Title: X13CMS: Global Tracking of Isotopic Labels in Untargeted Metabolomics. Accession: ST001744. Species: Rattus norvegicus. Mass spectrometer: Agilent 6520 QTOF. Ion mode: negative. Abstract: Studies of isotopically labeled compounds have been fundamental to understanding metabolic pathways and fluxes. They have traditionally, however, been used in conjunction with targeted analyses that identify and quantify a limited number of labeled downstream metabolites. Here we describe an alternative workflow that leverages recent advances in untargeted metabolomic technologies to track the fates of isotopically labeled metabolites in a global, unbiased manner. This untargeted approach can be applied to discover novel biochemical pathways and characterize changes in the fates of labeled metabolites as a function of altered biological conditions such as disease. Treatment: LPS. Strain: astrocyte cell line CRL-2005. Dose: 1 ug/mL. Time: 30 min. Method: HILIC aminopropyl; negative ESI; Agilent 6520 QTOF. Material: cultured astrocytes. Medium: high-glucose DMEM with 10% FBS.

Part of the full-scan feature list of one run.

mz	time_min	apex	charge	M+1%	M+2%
176.928	40.29	3.8e3	-	-	-
314.875	40.34	7.3e3	-	-	-
669.029	40.34	3.4e3	-	-	-
218.905	40.34	3.0e3	-	-	-
336.857	40.35	4.1e3	-	-	-
238.890	40.35	2.5e3	-	-	-
420.009	40.37	3.9e3	-	-	-
322.042	40.40	1.0e4	-	-	-
176.925	40.40	3.8e3	-	-	-
118.941	40.45	1.1e4	-	-	-
285.099	40.45	3.0e3	-	-	-
138.983	40.50	4.4e3	-	-	-
274.894	40.50	2.7e3	-	-	-
175.937	40.53	2.4e3	-	-	-
176.931	40.54	4.1e3	-	-	-
252.913	40.56	1.1e4	1	15	-
270.924	40.56	5.3e3	-	-	-
287.983	40.57	3.0e3	-	-	-
291.018	40.59	3.2e3	-	-	-
188.973	40.59	2.5e3	-	-	-
190.016	40.62	7.3e3	-	-	-
191.019	40.62	4.4e3	-	-	-
60.994	40.62	4.0e3	-	-	-
149.009	40.62	3.2e3	-	-	-
166.013	40.64	6.4e3	-	-	-
417.068	40.64	5.1e3	1	29	-
146.020	40.65	3.7e3	-	-	-
136.024	40.65	2.6e3	-	-	-
292.896	40.65	2.6e3	-	-	-
147.021	40.67	5.9e3	-	-	-
61.989	40.70	5.2e3	-	-	-
116.928	40.76	5.0e3	-	-	-
232.973	40.76	3.5e3	-	-	-
626.189	40.79	4.8e3	1	41	-
56.996	40.81	5.8e3	-	-	-
381.040	40.81	2.7e3	-	-	-
323.026	40.89	1.2e4	1	14	-
254.972	40.90	3.4e3	-	-	-
146.019	40.93	4.1e3	-	-	-
351.070	40.93	3.8e3	-	-	-
368.034	40.93	2.7e3	-	-	-
333.088	40.95	1.2e4	1	23	10
255.111	40.95	5.4e3	1	21	-
347.055	40.95	4.4e3	1	28	-
100.985	40.98	4.8e3	-	-	-
444.027	40.98	2.5e3	-	-	-
136.982	41.00	2.4e3	-	-	-
272.881	41.18	5.2e3	-	-	-
232.973	41.18	3.4e3	-	-	-
312.890	41.20	2.7e3	-	-	-
166.018	41.22	4.0e3	-	-	-
121.029	41.26	5.5e3	-	-	-
179.039	41.29	3.0e3	-	-	-
116.959	41.31	5.6e3	-	-	-
173.956	41.37	5.3e3	-	-	-
134.972	41.39	6.9e3	-	-	-
232.922	41.40	7.2e3	-	-	-
292.891	41.40	2.7e3	-	-	-
232.973	41.45	3.6e3	-	-	-
310.899	41.45	2.8e3	-	-	-
200.985	41.53	1.2e4	1	12	-
196.924	41.53	4.0e3	-	-	-
137.022	41.54	4.0e3	-	-	-
236.020	41.56	3.4e3	-	-	-
390.863	41.59	2.8e3	-	-	-
330.896	41.61	5.8e3	1	18	-
274.883	41.61	3.6e3	-	-	-
232.975	41.62	2.7e3	-	-	-
118.950	41.64	4.8e3	-	-	-
136.961	41.65	2.5e3	-	-	-
352.852	41.67	2.6e3	-	-	-
196.926	41.75	6.4e3	-	-	-
112.936	41.76	1.1e4	-	-	-
214.937	41.76	5.7e3	-	-	-
232.907	41.76	4.5e3	-	-	-
196.894	41.81	8.7e3	-	-	-
334.877	41.81	2.6e3	-	-	-
412.877	41.83	6.1e3	-	-	-
98.971	41.84	3.3e3	-	-	-
198.916	41.87	4.9e3	-	-	-
178.970	41.89	9.7e3	-	-	-
336.883	41.89	3.2e3	-	-	-
334.875	41.93	2.7e3	-	-	-
175.945	41.97	5.0e3	-	-	-
352.855	42.09	2.7e3	-	-	-
254.914	42.12	6.8e3	-	-	-
294.896	42.12	2.4e3	-	-	-
196.912	42.14	6.0e3	-	-	-
246.990	42.15	2.5e3	-	-	-
434.819	42.17	2.5e3	-	-	-
291.028	42.18	3.3e3	-	-	-
374.846	42.18	3.0e3	-	-	-
294.889	42.22	2.7e3	-	-	-
408.875	42.26	5.0e3	-	-	-
386.029	42.26	4.5e3	-	-	-
272.883	42.26	3.2e3	-	-	-
234.912	42.28	1.2e4	-	-	-
312.888	42.28	1.2e4	1	20	-
390.865	42.31	4.3e3	1	24	-
253.922	42.31	2.5e3	-	-	-
